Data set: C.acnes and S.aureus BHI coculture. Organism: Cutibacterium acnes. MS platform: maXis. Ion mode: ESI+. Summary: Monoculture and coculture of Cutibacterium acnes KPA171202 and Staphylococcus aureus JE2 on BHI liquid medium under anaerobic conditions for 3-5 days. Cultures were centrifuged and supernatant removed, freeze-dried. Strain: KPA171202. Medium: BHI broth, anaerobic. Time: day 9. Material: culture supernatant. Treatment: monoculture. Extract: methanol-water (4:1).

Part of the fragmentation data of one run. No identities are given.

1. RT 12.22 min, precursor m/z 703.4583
181.0493 (621), 269.1485 (547), 283.2691 (760), 298.0250 (1119), 355.1138 (809), 459.2624 (555), 491.2577 (645), 494.1495 (605), 700.2930 (637), 701.2358 (654), 703.4568 (10000)

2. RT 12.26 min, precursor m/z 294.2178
102.0887 (532), 124.0730 (532), 125.0699 (3977), 130.0633 (775), 133.9727 (490), 134.0198 (449), 134.0928 (721), 137.0711 (3062), 146.0631 (473), 158.0614 (745), 160.0808 (455), 162.0896 (1620), 166.1127 (798), 184.0961 (443), 191.1199 (768), 192.0847 (585), 193.1361 (1685), 194.1208 (538), 201.1013 (692), 219.1116 (473), 220.1320 (432), 221.1651 (3689), 237.1161 (668), 247.1443 (2961), 248.1582 (733), 249.1599 (10000), 250.1595 (987), 294.2177 (4309)

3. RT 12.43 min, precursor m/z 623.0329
125.9965 (862), 130.0558 (827), 135.0837 (1161), 149.9700 (1023), 210.9786 (827), 240.1788 (1092), 292.9247 (827), 309.9545 (839), 331.9612 (2482), 336.9452 (1115), 352.9483 (1023), 358.2076 (919), 393.9682 (4150), 413.9730 (1562), 414.9750 (1068), 415.9695 (1080), 416.9613 (977), 455.9846 (2287), 457.9687 (1218), 475.9925 (2734), 477.9873 (3997), 478.9859 (1643), 540.0039 (8895), 540.9987 (2631), 558.0147 (2378), 577.2760 (1161), 619.4946 (1195), 623.0317 (10000)

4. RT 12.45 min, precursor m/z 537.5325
130.0587 (501), 203.1772 (494), 207.1092 (501), 209.0778 (481), 213.0291 (474), 217.0455 (467), 225.0236 (494), 233.0901 (577), 255.1312 (598), 265.0312 (474), 267.1335 (494), 279.0848 (549), 281.2952 (1071), 282.2802 (10000), 283.2849 (2136), 299.3097 (1443), 315.1523 (467), 348.1451 (632), 419.1444 (522), 452.2235 (467), 493.2253 (460), 497.2573 (522), 520.2183 (501)

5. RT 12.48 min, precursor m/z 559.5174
184.0645 (163), 225.9956 (165), 239.1232 (207), 247.9922 (233), 249.0692 (199), 316.1276 (204), 357.9709 (163), 372.1834 (180), 383.1224 (214), 410.1620 (180), 557.5092 (165), 559.5193 (10000)

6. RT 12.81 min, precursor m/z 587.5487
179.0709 (437), 211.1121 (409), 218.0493 (375), 298.1254 (426), 311.0810 (375), 313.1197 (392), 324.1429 (403), 325.1696 (387), 330.0753 (381), 373.1440 (409), 587.5469 (10000)

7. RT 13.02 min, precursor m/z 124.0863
107.0580 (1385), 124.0858 (10000)

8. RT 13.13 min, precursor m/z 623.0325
289.9440 (538), 290.9272 (405), 331.9537 (1238), 333.9507 (506), 351.9600 (800), 353.9564 (435), 373.9648 (538), 393.9701 (2154), 413.9765 (1616), 415.9703 (1686), 455.9869 (1865), 457.9807 (628), 475.9941 (2329), 477.9884 (3892), 478.9899 (454), 540.0053 (10000), 541.0057 (995), 558.0173 (3293), 559.0204 (451), 623.0317 (9187)

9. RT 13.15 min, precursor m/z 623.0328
125.9899 (456), 269.9357 (462), 287.9458 (493), 289.9412 (505), 290.9281 (464), 331.9528 (1152), 351.9583 (1052), 353.9557 (512), 373.9624 (421), 393.9702 (2234), 395.9678 (441), 413.9761 (1319), 415.9720 (1348), 455.9868 (1943), 457.9794 (730), 475.9920 (2356), 477.9879 (4098), 478.9893 (421), 540.0059 (9391), 541.0082 (1198), 558.0135 (3128), 559.0222 (464), 623.0301 (10000)

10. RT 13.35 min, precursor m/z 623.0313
269.9370 (389), 289.9434 (510), 329.9586 (433), 331.9534 (1103), 351.9588 (735), 353.9550 (456), 393.9701 (2350), 395.9660 (384), 413.9773 (1276), 415.9738 (1286), 455.9869 (1982), 457.9834 (625), 475.9919 (2065), 477.9889 (3793), 478.9879 (466), 540.0056 (9408), 541.0063 (1067), 558.0161 (3281), 559.0193 (434), 623.0303 (10000)

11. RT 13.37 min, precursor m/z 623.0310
125.9904 (520), 289.9429 (615), 290.9269 (405), 291.9372 (442), 331.9535 (1191), 333.9487 (389), 351.9601 (846), 353.9547 (490), 393.9699 (2184), 395.9651 (432), 413.9763 (1417), 415.9724 (1740), 455.9872 (2010), 457.9830 (518), 475.9938 (2355), 477.9883 (3692), 478.9879 (400), 540.0057 (9535), 541.0096 (1072), 558.0154 (3368), 559.0147 (474), 623.0318 (10000)

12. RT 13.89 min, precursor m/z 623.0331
287.9451 (478), 289.9435 (732), 290.9293 (409), 329.9595 (419), 331.9553 (1158), 333.9500 (567), 351.9601 (830), 353.9557 (605), 373.9657 (526), 393.9706 (2442), 395.9665 (466), 413.9781 (1657), 415.9719 (1250), 455.9875 (2256), 457.9846 (708), 475.9944 (2310), 477.9904 (3691), 478.9907 (451), 540.0069 (10000), 541.0091 (1273), 558.0182 (3809), 559.0194 (483), 623.0308 (9948)

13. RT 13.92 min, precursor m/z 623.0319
289.9423 (639), 290.9276 (422), 291.9373 (411), 329.9566 (423), 331.9522 (1118), 351.9582 (1003), 353.9523 (549), 373.9652 (445), 393.9705 (2602), 395.9637 (496), 413.9749 (1316), 415.9714 (1506), 455.9861 (2162), 457.9791 (596), 475.9915 (2398), 477.9871 (4123), 478.9843 (564), 540.0037 (10000), 541.0074 (1432), 558.0137 (3499), 623.0304 (9460)
